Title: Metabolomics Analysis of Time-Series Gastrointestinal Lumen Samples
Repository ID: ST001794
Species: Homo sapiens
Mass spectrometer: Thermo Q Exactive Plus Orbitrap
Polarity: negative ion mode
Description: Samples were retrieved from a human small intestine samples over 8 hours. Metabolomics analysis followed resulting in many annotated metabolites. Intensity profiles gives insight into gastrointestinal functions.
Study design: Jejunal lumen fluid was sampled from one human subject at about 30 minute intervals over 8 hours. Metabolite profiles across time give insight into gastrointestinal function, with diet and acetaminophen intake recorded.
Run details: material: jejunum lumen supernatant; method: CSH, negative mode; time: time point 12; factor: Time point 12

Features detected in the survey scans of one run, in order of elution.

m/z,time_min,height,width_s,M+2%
344.1345,12.72,5.1e5,4,-
181.0080,12.72,3.5e5,4,-
269.0875,12.72,3.0e5,6,-
410.9864,12.72,2.4e5,10,-
116.9193,12.72,2.0e5,2,-
262.0202,12.73,2.1e5,4,-
215.0034,12.73,1.4e5,2,-
135.0342,12.74,2.4e5,13,-
186.0380,12.74,2.1e5,3,-
116.9329,12.74,2.1e5,3,-
123.9005,12.74,1.6e5,4,-
114.9347,12.75,3.4e5,4,-
214.0800,12.75,8.2e5,9,-
213.0192,12.75,1.5e5,3,-
148.1117,12.75,1.4e5,2,-
211.2262,12.76,2.1e5,10,-
143.9900,12.76,1.8e5,7,-
159.9849,12.77,9.8e4,5,-
116.9329,12.78,1.8e5,7,-
213.1325,12.78,1.4e5,10,-
212.0484,12.78,1.1e5,8,-
146.9644,12.78,8.3e5,5,-
114.9347,12.78,3.5e5,2,-
198.8959,12.78,2.0e5,4,-
243.9524,12.78,1.3e5,5,-
264.0158,12.79,1.3e5,6,-
140.9852,12.80,2.1e5,6,-
213.0212,12.80,1.3e5,6,-
139.0056,12.80,1.2e5,5,-
212.0128,12.81,3.1e5,2,-
157.9693,12.81,2.1e5,9,-
212.9264,12.83,2.3e5,8,-
220.9911,12.84,1.2e5,5,-
158.9917,12.85,1.1e5,9,-
139.0218,12.86,1.0e5,2,-
126.9997,12.86,8.3e5,3,-
196.9005,12.86,1.7e5,10,-
214.0800,12.89,6.7e5,3,-
212.1027,12.89,1.2e5,6,-
154.9459,12.91,1.1e6,8,-
212.0485,12.97,1.2e5,7,-
